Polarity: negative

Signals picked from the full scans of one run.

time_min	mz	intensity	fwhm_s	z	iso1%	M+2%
0.71	273.959	2.2e2	4	-	-	-
0.72	288.934	2.7e2	4	1	24	-
0.72	500.918	2.6e2	3	-	-	-
0.72	274.955	2.5e2	4	1	18	-
0.72	502.916	2.1e2	3	-	-	-
0.72	386.938	2.0e2	4	-	-	-
0.72	516.894	1.9e2	3	1	52	47
0.72	388.938	1.2e2	2	-	-	-
0.72	616.894	1.0e2	2	-	-	-
0.72	614.895	9.4e1	4	-	-	-
0.72	632.870	7.4e1	3	-	-	-
0.72	615.895	6.9e1	3	-	-	-
0.73	174.955	1.6e2	5	-	-	-
0.73	630.879	8.6e1	3	-	-	-
0.73	404.917	7.8e1	3	-	-	-
0.73	403.914	7.1e1	3	-	-	-
0.76	158.975	6.5e2	6	1	21	19
0.76	242.938	6.5e2	3	-	-	-
0.76	326.901	5.2e2	2	-	-	-
0.76	410.861	4.6e2	3	-	-	-
0.77	412.861	1.7e2	2	-	-	-
0.77	215.042	9.8e1	3	-	-	-
0.78	296.879	1.3e3	3	-	-	-
0.78	380.840	1.2e3	3	-	-	-
0.78	548.762	8.8e2	3	-	-	-
0.78	464.801	8.7e2	2	-	-	-
0.78	632.721	7.4e2	2	-	-	-
0.78	716.684	6.0e2	2	-	-	-
0.78	800.645	5.8e2	2	-	-	-
0.78	212.919	4.7e2	3	-	-	-
0.78	550.762	4.4e2	2	-	-	-
0.78	884.608	4.2e2	2	-	-	-
0.78	718.687	3.9e2	2	-	-	-
0.78	382.841	3.6e2	2	-	-	-
0.78	466.801	3.3e2	2	-	-	-
0.78	298.879	3.3e2	2	-	-	-
0.78	970.575	3.0e2	3	-	-	-
0.78	1136.495	2.4e2	2	-	-	-
0.78	636.722	1.0e2	3	-	-	-
0.79	640.686	3.3e2	5	-	-	-
0.79	1058.495	2.6e2	3	-	-	-
0.79	112.985	1.5e2	3	-	-	-
0.79	806.603	9.4e2	2	-	-	-
0.79	808.600	6.7e2	2	-	-	-
0.79	890.566	6.3e2	2	-	-	-
0.79	638.680	6.2e2	2	-	-	-
0.79	470.758	6.0e2	2	-	-	-
0.79	974.533	3.6e2	3	-	-	-
0.79	898.525	3.2e2	2	-	-	-
0.79	472.759	2.7e2	2	-	-	-
0.79	556.717	2.5e2	2	-	-	-
0.80	128.956	2.5e3	4	1	3	8
0.80	812.568	4.7e2	2	-	-	-
0.80	728.604	4.5e2	3	-	-	-
0.80	814.562	3.5e2	2	-	-	-
0.81	257.064	1.7e2	3	-	-	-
0.81	131.081	1.7e2	5	-	-	-
0.82	104.034	6.8e2	2	-	-	-
0.82	173.102	5.2e2	2	-	-	-
0.83	145.058	1.3e3	2	-	-	-
0.83	131.044	7.3e2	2	-	-	-
0.84	132.028	1.0e3	2	-	-	-
0.84	333.058	2.3e2	5	-	-	-
0.84	127.050	2.3e2	3	-	-	-
0.84	678.649	1.3e2	4	-	-	-
0.85	504.757	2.2e2	6	-	-	-
0.85	259.021	1.3e2	3	-	-	-
0.85	350.820	1.2e2	2	-	-	-
0.85	128.035	8.4e1	3	-	-	-
0.85	162.937	1.2e3	2	-	-	-
0.85	164.938	1.4e2	2	-	-	-
0.85	605.714	1.1e2	2	-	-	-
0.85	434.797	9.7e1	3	-	-	-
0.85	165.040	7.9e1	4	-	-	-
0.86	245.042	2.8e2	5	1	13	-
0.88	232.892	2.3e2	5	-	-	-
0.89	353.093	9.8e1	3	-	-	-
0.89	738.928	6.7e1	5	-	-	-
0.90	323.072	9.5e1	2	-	-	-
0.90	602.996	9.5e1	5	-	-	-
0.90	135.027	6.9e1	3	-	-	-
0.91	316.738	2.8e2	3	-	-	-
0.92	318.741	1.3e2	3	-	-	-
0.92	700.973	7.6e1	4	-	-	-
0.92	126.906	6.6e1	4	-	-	-
0.93	565.043	5.3e2	15	-	-	-
0.93	606.070	1.5e2	6	-	-	-
0.94	404.103	3.7e2	3	-	-	-
0.94	575.008	3.5e2	2	-	-	-
0.95	718.145	2.6e3	2	-	-	-
0.95	439.075	1.8e3	3	-	-	-
0.95	601.133	2.6e2	4	-	-	-
0.95	476.990	2.5e2	6	-	-	-
0.95	194.929	2.4e2	3	-	-	-
0.95	683.221	8.6e1	3	-	-	-
0.96	378.031	1.9e3	3	-	-	-
0.96	799.063	1.8e3	2	-	-	-
0.96	791.032	1.6e3	3	1	25	31
0.96	424.021	1.5e3	3	-	-	-
0.96	423.029	1.4e3	3	-	-	-
0.96	341.103	8.0e2	2	1	13	-
0.96	439.080	7.8e2	4	1	34	14
0.96	764.137	7.2e2	2	-	-	-
0.96	845.055	6.3e2	2	1	29	29
0.96	880.203	6.1e2	2	1	31	-
0.96	801.064	4.8e2	2	-	-	-
0.96	358.026	3.4e2	2	1	20	-
0.96	455.994	3.4e2	2	1	13	-
0.96	501.980	2.6e2	2	-	-	-
0.96	926.190	2.3e2	2	-	-	-
0.96	1214.069	1.8e2	2	-	-	-
0.96	519.992	1.6e2	2	-	-	-
0.96	754.082	1.5e2	3	-	-	-
0.96	1039.143	1.1e2	2	-	-	-
0.96	179.055	9.7e1	4	-	-	-
0.96	1254.022	8.1e1	3	-	-	-
0.96	837.020	1.7e3	3	1	25	35
0.96	883.009	4.6e2	3	-	-	-
0.96	885.011	2.1e2	3	-	-	-
0.96	425.031	1.9e2	4	-	-	-
0.96	1252.034	1.6e2	3	-	-	-
0.96	259.013	1.2e2	3	-	-	-
0.96	436.039	1.0e2	8	-	-	-
0.96	426.019	9.7e1	3	-	-	-
0.96	926.956	8.9e1	6	-	-	-
0.97	476.993	1.9e2	3	-	-	-
0.97	972.961	1.5e2	4	-	-	-
0.97	540.047	1.2e2	2	-	-	-
0.97	974.955	8.2e1	4	-	-	-
0.97	1206.022	7.4e1	3	-	-	-
0.97	892.003	7.2e1	6	-	-	-
0.98	513.958	1.3e2	7	-	-	-
0.98	926.972	1.3e2	5	-	-	-
0.98	337.080	7.4e1	4	-	-	-
0.99	557.950	2.8e2	6	1	23	37
0.99	693.879	9.5e1	2	-	-	-
1.00	133.013	1.5e2	9	-	-	-
1.00	566.048	9.6e1	7	-	-	-
1.00	115.002	8.4e1	11	-	-	-
1.01	647.885	1.3e2	5	-	-	-
1.01	602.993	6.6e1	9	-	-	-
1.01	232.886	9.7e1	7	-	-	-
1.05	247.845	6.6e1	3	-	-	-
1.09	566.052	6.9e1	5	-	-	-
1.28	520.937	6.6e1	4	-	-	-
1.29	424.020	1.4e3	3	1	15	8
1.29	423.028	1.3e3	3	-	-	-
1.29	358.024	5.1e2	3	-	-	-
1.29	885.004	2.9e2	4	-	-	-
1.29	845.052	2.7e2	2	1	29	-
1.29	884.014	1.9e2	2	-	-	-
1.29	897.964	1.3e2	3	-	-	-
1.29	557.948	1.0e2	4	1	22	-
1.29	572.901	8.8e1	3	-	-	-
1.29	360.022	7.7e1	3	-	-	-
1.29	520.945	7.0e1	5	-	-	-
1.29	501.982	6.9e1	3	-	-	-
1.34	337.075	1.8e2	5	-	-	-
1.34	376.036	9.8e1	10	-	-	-
1.45	651.109	8.5e1	7	-	-	-
1.45	308.075	7.7e1	3	-	-	-
1.45	179.046	7.4e1	8	-	-	-
1.45	358.987	2.6e2	9	-	-	-
1.45	272.087	2.4e2	8	1	17	-
1.45	254.077	1.6e2	8	1	16	-
1.46	288.063	8.9e1	7	1	12	-
1.46	210.087	8.2e1	8	-	-	-
1.47	306.071	8.6e2	9	-	-	-
1.47	666.068	2.7e2	6	1	67	26
1.47	359.993	2.2e2	9	-	-	-
1.47	344.030	1.9e2	12	1	17	19
1.47	307.080	1.6e2	4	-	-	-
1.47	128.033	9.0e1	7	-	-	-
1.48	143.045	1.2e2	7	-	-	-
1.54	540.050	2.6e2	7	1	18	-
1.64	436.039	2.8e2	8	1	17	-
1.70	128.034	7.2e1	9	-	-	-
1.84	330.113	7.6e1	3	-	-	-
1.87	763.209	1.9e2	3	-	-	-
1.88	427.140	9.7e1	3	1	26	-
1.89	664.052	1.8e2	4	-	-	-
1.89	611.135	1.8e3	4	1	25	16
1.89	665.059	1.7e2	4	-	-	-
1.89	765.233	9.6e1	5	-	-	-
1.89	649.089	8.6e1	4	-	-	-
1.91	513.143	8.1e1	4	-	-	-
1.92	513.149	6.9e1	6	-	-	-
1.97	515.155	1.8e2	4	1	20	-
1.97	645.182	7.0e1	4	-	-	-
1.98	763.211	1.5e2	4	1	32	-
2.02	647.198	1.7e2	3	1	25	-
2.05	162.058	7.0e1	4	-	-	-
2.05	685.170	6.7e1	5	1	27	-
2.24	500.137	2.0e2	3	1	23	-
2.29	643.118	1.2e2	5	-	-	-
2.32	536.107	7.8e2	3	1	25	15
2.33	590.025	6.8e1	3	-	-	-
2.39	464.069	1.9e2	2	1	25	-
2.40	481.055	1.3e2	2	-	-	-
2.42	224.054	1.9e2	3	-	-	-
